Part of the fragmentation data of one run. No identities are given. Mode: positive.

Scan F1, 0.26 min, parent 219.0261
84.963 75
143.998 213
156.884 68
160.097 518
161.104 85
170.039 55
171.998 70
184.104 66
209.005 81
219.026 999

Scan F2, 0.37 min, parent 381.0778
116.069 999
145.009 140
157.011 179
185.012 217
245.029 162
287.051 128
324.075 140
340.003 136
368.051 140
381.080 574

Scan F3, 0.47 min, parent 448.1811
119.048 69
124.052 65
132.103 59
136.075 399
137.079 65
147.044 72
165.053 227
166.063 84
182.080 999
318.069 82

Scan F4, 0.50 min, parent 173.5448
84.958 30
115.007 24
119.016 23
128.022 32
137.029 36
138.998 21
150.013 54
153.034 24
162.036 121
171.041 999

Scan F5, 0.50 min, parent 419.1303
85.028 494
143.003 284
145.049 687
185.011 354
203.023 350
263.046 309
286.079 876
341.070 270
409.065 228
409.099 999

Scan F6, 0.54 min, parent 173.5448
85.028 62
97.029 52
137.026 40
143.000 50
150.012 52
158.995 46
162.035 199
171.014 43
171.041 999
172.041 81

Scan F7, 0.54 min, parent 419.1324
85.027 390
127.038 286
145.048 744
203.022 375
221.036 212
234.057 286
263.042 333
286.079 999
409.101 656
410.107 242

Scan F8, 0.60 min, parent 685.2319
85.028 122
127.040 137
145.048 252
185.010 96
286.081 317
323.064 110
409.102 519
419.132 999
552.178 118
571.153 262

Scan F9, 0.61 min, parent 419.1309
85.027 626
127.038 250
145.049 543
203.023 335
221.033 219
234.062 247
263.044 272
286.082 666
323.065 211
409.102 999

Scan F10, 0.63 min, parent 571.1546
185.012 269
203.024 265
221.031 105
263.043 251
305.055 202
323.064 91
365.073 119
409.097 86
467.110 84
571.158 999

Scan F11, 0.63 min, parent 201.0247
114.058 160
128.020 260
135.013 155
158.970 235
158.999 235
171.040 999
173.033 139
176.975 239
195.003 168
201.028 164

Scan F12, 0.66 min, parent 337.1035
163.153 111
184.071 108
213.136 111
244.027 91
286.081 104
291.056 145
316.040 118
335.083 138
335.320 101
337.103 999

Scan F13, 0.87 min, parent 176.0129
106.992 800
115.036 724
129.974 600
132.001 600
150.017 700
151.933 450
156.976 999
158.969 325
166.001 475

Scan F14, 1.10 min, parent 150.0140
84.958 240
99.002 130
102.969 61
115.951 126
121.065 69
132.000 301
136.991 80
140.951 72
146.020 69
150.015 999

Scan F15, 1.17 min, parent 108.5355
87.003 999
95.011 274
96.010 490
100.024 441

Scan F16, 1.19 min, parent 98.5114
87.003 999
91.987 448
96.008 982
96.891 190

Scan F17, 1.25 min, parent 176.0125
95.029 284
140.961 339
143.946 275
148.977 211
151.978 330
156.958 302
157.058 348
158.007 238
162.010 238
176.015 999

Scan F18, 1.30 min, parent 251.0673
86.094 236
121.024 114
137.018 118
169.033 131
224.062 131
226.911 131
234.927 185
234.952 712
248.041 135
251.068 999

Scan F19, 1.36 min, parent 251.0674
91.053 176
155.975 146
166.086 497
171.014 129
177.052 184
206.035 193
207.027 146
230.000 180
233.127 141
251.071 999

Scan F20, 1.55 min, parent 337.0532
105.034 153
141.059 62
147.043 381
148.047 128
219.083 74
236.054 57
288.899 58
294.920 66
335.221 74
337.056 999

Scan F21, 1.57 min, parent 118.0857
97.993 102
118.085 999

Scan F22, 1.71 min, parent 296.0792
105.033 90
163.039 999
164.042 108
219.017 93
237.025 198
255.047 97
264.057 158
273.036 92
273.063 827
291.038 95

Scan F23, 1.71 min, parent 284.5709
163.038 999
164.041 111
200.983 83
219.018 147
224.984 87
228.038 87
237.030 96
255.056 90
264.059 226
273.064 933

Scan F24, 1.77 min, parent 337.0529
147.048 187
173.058 90
229.063 106
229.122 112
254.089 153
305.080 162
312.930 156
317.948 121
335.135 103
337.053 999

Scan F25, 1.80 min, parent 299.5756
85.027 185
143.116 195
193.049 999
237.034 185
270.008 130
270.058 166
279.061 934
285.023 122
288.066 160
297.075 252

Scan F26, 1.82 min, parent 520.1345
85.027 45
193.049 999
194.050 59
215.033 88
331.099 126
355.101 299
356.104 52
411.061 43
501.162 66
520.135 790

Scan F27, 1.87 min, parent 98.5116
77.994 434
87.005 999
96.011 536

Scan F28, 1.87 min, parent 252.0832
85.026 233
88.039 524
91.053 608
134.043 999
188.061 142
211.034 191
232.056 150
234.068 154
234.947 241
252.085 699

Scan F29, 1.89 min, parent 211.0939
110.014 128
123.040 280
133.978 152
162.019 167
185.050 183
189.053 175
194.993 128
197.062 155
208.064 299
211.095 999

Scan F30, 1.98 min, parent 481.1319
161.129 86
167.071 136
233.058 88
252.064 96
293.026 90
395.123 130
437.134 104
478.200 94
479.145 110
481.132 999

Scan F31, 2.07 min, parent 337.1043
137.064 115
137.099 100
159.112 112
237.028 103
261.042 103
265.262 109
273.945 109
276.077 112
294.918 112
337.101 999

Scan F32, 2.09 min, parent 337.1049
129.103 73
151.038 71
166.095 82
193.081 73
246.081 98
267.927 115
290.074 75
290.961 95
312.933 244
337.105 999

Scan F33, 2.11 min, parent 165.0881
84.959 249
102.962 103
143.997 272
146.052 130
156.979 73
165.090 999

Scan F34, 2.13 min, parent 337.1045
177.054 207
210.051 99
222.044 105
228.066 123
238.080 112
240.054 155
264.047 97
335.067 119
335.206 225
337.107 999

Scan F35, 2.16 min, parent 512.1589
187.037 69
193.049 200
229.085 999
230.092 100
251.068 154
281.080 89
373.116 75
389.157 85
391.140 247
509.124 75

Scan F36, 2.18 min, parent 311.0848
112.992 101
151.041 102
193.049 999
219.019 114
237.028 102
270.057 85
279.063 75
288.067 430
289.066 67
291.038 118

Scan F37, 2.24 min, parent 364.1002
147.046 294
151.028 160
170.976 143
179.072 143
183.139 147
201.031 168
211.155 134
316.091 151
353.947 139
364.100 999

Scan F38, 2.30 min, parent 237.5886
127.032 357
147.041 54
175.038 156
186.107 279
187.039 102
187.107 68
203.071 999
204.073 88
230.096 526
231.095 80

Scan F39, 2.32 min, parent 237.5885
127.034 580
128.039 233
147.047 265
175.040 297
175.073 236
177.009 218
186.107 630
203.068 999
204.077 211
230.095 838

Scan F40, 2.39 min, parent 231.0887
131.049 830
132.055 523
132.964 492
141.057 477
159.046 707
175.041 646
176.042 676
209.090 477
213.092 692
229.085 999

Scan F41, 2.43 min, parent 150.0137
122.018 191
131.991 236
132.014 146
132.060 225
146.031 236
150.015 999

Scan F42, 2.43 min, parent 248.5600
151.039 999
152.044 98
161.010 60
181.018 77
202.045 64
203.022 271
221.034 283
237.051 401
237.109 80
246.057 312

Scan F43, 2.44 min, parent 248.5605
124.990 140
143.003 183
151.039 999
191.071 62
203.024 186
221.029 132
231.100 65
237.054 508
245.031 68
246.058 353

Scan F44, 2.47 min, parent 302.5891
105.032 773
158.993 354
177.005 249
200.044 388
224.106 532
224.986 241
231.068 283
279.037 999
298.079 460
301.064 264

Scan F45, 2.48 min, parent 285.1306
84.048 52
151.042 28
181.001 38
203.007 29
205.004 28
209.827 36
220.051 76
222.104 30
261.055 29
285.131 999

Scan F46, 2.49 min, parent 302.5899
105.035 905
121.037 401
224.104 658
237.025 615
259.100 452
272.079 435
279.041 598
290.092 999
298.075 760
301.064 401

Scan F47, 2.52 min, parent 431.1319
127.043 61
159.048 69
166.090 52
177.057 67
264.123 66
266.073 60
269.082 91
292.978 53
429.141 104
431.133 999

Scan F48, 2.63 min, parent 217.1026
103.053 52
106.064 44
116.047 47
121.064 812
122.072 80
134.059 999
135.063 54
138.088 48
181.126 31
217.104 147

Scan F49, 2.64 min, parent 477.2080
127.038 123
133.051 202
137.106 167
165.103 601
166.102 93
183.113 999
209.156 164
345.160 185
392.129 121
477.208 273

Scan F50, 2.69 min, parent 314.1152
135.041 158
149.060 999
203.022 210
224.102 182
251.106 201
273.088 320
282.093 220
285.103 320
295.084 172
304.096 497

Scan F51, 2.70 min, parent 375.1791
152.074 154
159.080 146
165.074 158
183.120 198
243.132 162
267.135 166
291.978 154
326.090 283
329.178 182
375.181 999

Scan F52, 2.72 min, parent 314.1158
84.961 207
115.038 166
149.059 999
189.004 232
203.021 217
208.065 151
229.082 151
258.098 146
276.907 141
294.080 161

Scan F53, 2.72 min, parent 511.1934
134.060 863
175.039 180
225.144 236
245.081 195
251.066 174
281.079 245
296.111 286
493.187 268
508.245 168
511.199 999

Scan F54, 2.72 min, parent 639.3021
211.150 198
412.255 159
415.248 254
427.246 213
439.251 216
445.254 211
457.261 506
475.268 999
517.268 170
597.300 154

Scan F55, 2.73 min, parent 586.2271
119.051 46
147.045 63
175.039 144
207.065 287
218.116 328
380.168 768
381.169 113
529.156 61
583.233 63
586.229 999

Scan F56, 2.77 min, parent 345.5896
105.033 999
183.114 610
219.021 231
224.106 650
225.112 228
234.049 172
237.029 295
244.997 169
279.039 505
321.047 285

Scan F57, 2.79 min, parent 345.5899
105.034 658
191.030 169
224.107 999
237.032 173
243.173 211
279.036 455
321.041 160
329.015 232
333.065 185
335.125 169

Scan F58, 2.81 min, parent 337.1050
146.044 82
177.057 323
179.074 85
229.089 80
245.100 87
247.119 82
276.909 108
292.096 80
324.095 74
337.105 999

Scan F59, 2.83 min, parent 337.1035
135.039 80
175.046 76
177.052 97
180.076 69
197.083 143
203.019 82
204.018 76
213.059 67
215.069 67
337.108 999

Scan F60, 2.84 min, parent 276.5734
147.043 282
161.012 199
175.039 384
203.023 235
207.065 999
221.033 281
222.048 391
231.050 176
256.060 603
265.067 293

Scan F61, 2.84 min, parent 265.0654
143.003 264
175.040 479
191.042 287
203.026 578
207.062 999
221.034 260
222.047 390
256.063 761
263.045 331
265.065 426

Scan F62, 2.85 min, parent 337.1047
97.028 48
145.030 148
177.055 999
194.064 64
229.083 72
263.197 46
265.088 93
305.074 50
321.106 123
337.105 589

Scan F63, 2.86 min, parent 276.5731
147.044 208
161.012 145
175.039 375
203.023 292
207.065 999
221.034 168
222.047 200
231.055 195
256.061 394
265.066 170

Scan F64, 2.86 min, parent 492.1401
175.039 255
207.065 999
208.070 101
229.087 88
247.094 82
351.106 67
369.121 136
409.112 385
410.110 56
440.111 54

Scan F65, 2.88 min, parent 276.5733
147.042 185
175.038 261
203.024 396
203.069 250
207.064 999
213.041 207
222.048 252
231.053 176
234.952 187
256.061 479

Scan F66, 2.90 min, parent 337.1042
85.028 101
175.037 298
206.998 112
218.040 90
221.046 105
231.102 618
245.048 99
297.069 96
298.090 114
337.104 999

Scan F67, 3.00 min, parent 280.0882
84.079 636
128.984 727
181.120 658
201.057 636
215.062 636
216.066 591
225.001 591
244.896 613
248.062 999
265.128 772

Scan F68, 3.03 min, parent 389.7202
130.069 99
137.095 91
161.098 111
207.065 122
266.051 95
298.180 91
340.204 274
349.146 136
376.228 152
389.722 999

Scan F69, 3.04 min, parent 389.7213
86.096 193
161.094 215
161.133 158
219.018 200
231.101 239
340.709 169
341.154 176
349.136 179
367.166 165
389.724 999

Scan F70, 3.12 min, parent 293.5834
105.033 999
106.036 340
157.021 352
158.997 287
177.006 295
191.025 303
219.019 813
224.108 736
251.068 441
261.031 360

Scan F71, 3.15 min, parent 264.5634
98.975 80
105.032 999
116.985 185
158.996 177
177.007 157
219.019 93
224.107 581
225.111 132
242.076 87
263.011 257

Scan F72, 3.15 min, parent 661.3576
157.099 232
177.056 274
224.107 325
337.101 346
463.278 354
481.299 809
643.354 999
652.217 232
659.271 434
661.361 797

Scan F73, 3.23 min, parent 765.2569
439.217 168
483.204 170
581.176 98
589.211 89
701.217 999
702.222 269
703.219 88
719.216 121
742.234 101
762.289 102

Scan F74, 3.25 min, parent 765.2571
395.188 83
421.201 79
439.213 84
483.207 88
493.157 72
501.229 73
701.214 999
702.217 252
703.216 102
719.229 159

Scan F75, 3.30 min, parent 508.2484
86.097 110
130.064 333
159.090 199
207.065 141
216.117 122
235.119 200
289.045 109
296.148 122
324.139 146
508.246 999

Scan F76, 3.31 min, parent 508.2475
86.095 250
130.064 240
159.093 133
235.118 186
242.120 66
281.073 75
289.056 203
499.259 100
499.732 91
508.251 999

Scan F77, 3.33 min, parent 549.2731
128.061 245
145.099 344
207.064 280
249.133 249
293.184 293
407.220 491
425.230 297
453.224 658
471.237 999
489.247 525

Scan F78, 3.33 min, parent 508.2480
159.090 280
161.058 203
207.060 200
251.064 266
281.074 190
289.051 436
385.196 203
443.246 246
451.707 250
508.249 999

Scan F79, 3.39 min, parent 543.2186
229.083 159
383.174 135
395.485 220
442.483 247
498.498 324
507.494 667
509.989 165
516.503 198
519.000 137
543.222 999

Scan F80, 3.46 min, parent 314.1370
105.031 138
123.113 146
149.059 999
183.074 275
189.043 226
197.100 146
251.124 158
295.134 190
312.157 400
314.134 854

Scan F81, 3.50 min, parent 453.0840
175.039 105
187.039 73
203.070 999
204.072 91
245.081 298
246.086 39
288.092 21
453.081 29

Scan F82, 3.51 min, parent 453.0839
175.038 126
187.040 96
203.070 999
204.072 125
245.081 489
246.085 52
288.085 31
453.087 36

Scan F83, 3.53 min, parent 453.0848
175.038 156
187.041 55
203.070 999
204.073 188
245.080 590
246.083 40
288.087 373
289.088 112
375.137 38
450.140 39

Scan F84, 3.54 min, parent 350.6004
98.975 160
177.006 160
203.026 168
233.063 172
272.063 248
277.089 164
281.069 175
307.102 328
315.082 999
323.066 160

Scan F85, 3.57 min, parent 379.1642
175.064 49
190.086 999
191.089 110
340.668 55
354.655 241
355.157 171
355.657 44
367.661 33
376.668 735
377.170 497

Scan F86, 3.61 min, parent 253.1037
105.033 96
123.041 753
137.058 255
151.062 103
165.088 274
179.069 451
221.109 84
222.101 87
234.969 103
253.105 999

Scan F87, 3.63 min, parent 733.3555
197.126 224
354.655 525
376.669 951
377.169 410
664.343 300
692.336 999
693.340 350
708.372 258
714.384 581
733.356 677

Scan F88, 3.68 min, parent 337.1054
147.049 50
202.064 48
209.132 56
210.072 50
219.104 51
261.035 87
294.918 62
313.074 50
317.107 58
337.105 999

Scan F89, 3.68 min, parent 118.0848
86.057 121
118.085 999

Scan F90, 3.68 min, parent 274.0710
200.071 145
203.058 110
218.068 114
228.071 119
242.050 198
244.041 119
252.967 238
253.966 145
257.972 163
274.073 999

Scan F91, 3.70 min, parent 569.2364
405.206 164
465.224 999
466.229 191
507.235 199
548.220 248
557.230 192
557.726 181
566.231 122
567.355 105
569.240 559

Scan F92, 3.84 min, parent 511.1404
149.096 66
218.073 52
267.061 999
268.064 175
269.071 48
285.077 233
286.073 90
308.093 51
376.198 48
477.269 63

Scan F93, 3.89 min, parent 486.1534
219.021 68
242.078 530
243.084 81
267.063 999
268.074 87
342.170 78
351.171 122
464.877 65
481.172 59
484.205 59

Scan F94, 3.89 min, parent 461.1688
89.064 113
121.065 129
227.059 106
242.080 999
243.105 111
313.138 115
316.168 134
319.146 115
438.723 145
445.731 173

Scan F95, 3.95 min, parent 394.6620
197.047 89
207.107 103
251.101 85
258.122 157
270.138 146
273.146 96
279.143 999
288.146 99
301.120 96
322.144 180

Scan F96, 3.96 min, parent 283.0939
156.080 603
186.086 198
198.091 555
205.085 135
206.097 111
213.038 267
226.087 146
250.122 114
268.134 180
283.097 999

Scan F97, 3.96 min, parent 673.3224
269.151 185
325.216 999
326.224 198
429.276 208
447.285 292
465.299 722
466.303 338
533.232 864
534.240 271
569.313 188

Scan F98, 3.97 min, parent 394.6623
159.030 221
215.058 169
242.101 191
244.104 178
258.119 234
270.135 412
279.141 999
288.151 320
331.135 172
383.164 240

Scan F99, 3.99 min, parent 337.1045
106.847 43
147.046 77
184.075 60
203.065 55
230.122 51
260.107 47
298.085 47
312.934 71
315.083 79
337.104 999

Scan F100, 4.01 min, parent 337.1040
134.997 17
245.117 17
282.095 30
294.916 18
297.067 40
315.081 27
318.106 23
326.875 20
330.931 21
337.104 999

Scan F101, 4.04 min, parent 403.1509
120.045 999
121.050 230
147.079 135
203.089 135
228.083 158
247.065 153
280.104 140
303.021 144
328.078 153
401.138 234

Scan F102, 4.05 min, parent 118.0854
116.970 66
118.002 145
118.085 999

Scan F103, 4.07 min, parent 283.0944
109.100 140
169.082 152
180.081 349
181.087 530
195.102 185
196.110 999
197.114 285
210.127 205
226.126 225
266.173 136

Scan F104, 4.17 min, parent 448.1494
98.974 220
171.081 223
279.045 191
314.224 176
333.137 194
396.148 999
397.147 250
426.151 790
426.655 338
427.170 229

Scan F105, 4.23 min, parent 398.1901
237.034 45
255.080 60
273.066 54
359.885 59
374.055 54
376.190 67
381.181 59
384.186 51
389.673 90
398.191 999

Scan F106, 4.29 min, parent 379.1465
98.975 153
158.996 368
177.006 433
195.019 129
285.128 92
307.120 529
316.126 683
325.129 429
338.125 130
347.126 999

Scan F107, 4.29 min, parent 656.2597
371.184 144
415.209 285
427.179 93
475.232 999
476.234 234
479.206 89
599.251 148
615.280 129
637.286 196
656.260 391

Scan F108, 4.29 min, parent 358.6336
95.013 228
98.975 633
116.982 244
158.997 321
177.007 778
195.017 308
307.127 405
316.122 585
325.134 495
347.122 999

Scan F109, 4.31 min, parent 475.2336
134.058 883
147.043 275
159.044 182
171.119 195
184.122 157
230.106 195
390.124 149
415.211 999
472.228 206
475.234 647

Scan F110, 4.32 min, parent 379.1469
98.974 268
158.996 246
177.007 415
307.118 404
316.123 448
317.124 206
325.130 452
338.116 279
347.123 999
351.227 279

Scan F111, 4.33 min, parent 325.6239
207.083 255
224.086 249
230.086 255
238.087 385
242.086 415
260.097 559
273.087 302
281.113 310
282.094 404
291.102 999

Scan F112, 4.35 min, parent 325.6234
215.085 564
238.083 509
251.099 466
259.094 484
268.055 411
269.065 423
282.094 331
285.110 368
291.100 999
303.109 417

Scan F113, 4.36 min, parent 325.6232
203.035 506
211.071 335
252.069 367
252.109 329
261.108 411
268.061 341
273.095 303
284.090 455
291.099 734
324.086 999

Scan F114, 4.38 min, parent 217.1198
105.032 152
129.056 94
161.047 90
165.069 98
168.001 145
193.057 123
193.946 116
202.027 134
212.951 145
217.116 999

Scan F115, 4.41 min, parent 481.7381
167.075 27
322.692 27
346.660 27
396.188 38
466.732 88
467.739 39
472.735 82
473.234 48
473.741 32
481.738 999

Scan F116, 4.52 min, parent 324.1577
105.033 543
106.035 35
160.072 30
202.125 75
203.180 27
225.090 28
266.152 28
282.081 27
306.146 28
324.155 999

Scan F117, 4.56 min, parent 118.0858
116.972 113
117.064 77
118.086 999
118.123 95

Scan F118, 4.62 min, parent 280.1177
115.074 999
117.070 90
131.038 80
174.137 74
178.045 98
196.117 126
208.103 82
239.103 82
256.090 80
264.129 100

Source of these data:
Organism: Citrus sinensis
Instrument: maXis 4G
Preparation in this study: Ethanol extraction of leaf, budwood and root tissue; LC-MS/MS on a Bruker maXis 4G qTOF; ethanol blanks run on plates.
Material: Roots
Genotype: rootstock Swingle
Disease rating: 5
Setting: orchard grove
Health: Sick
Strain: Valencia scion
Extract: ethanol
Title: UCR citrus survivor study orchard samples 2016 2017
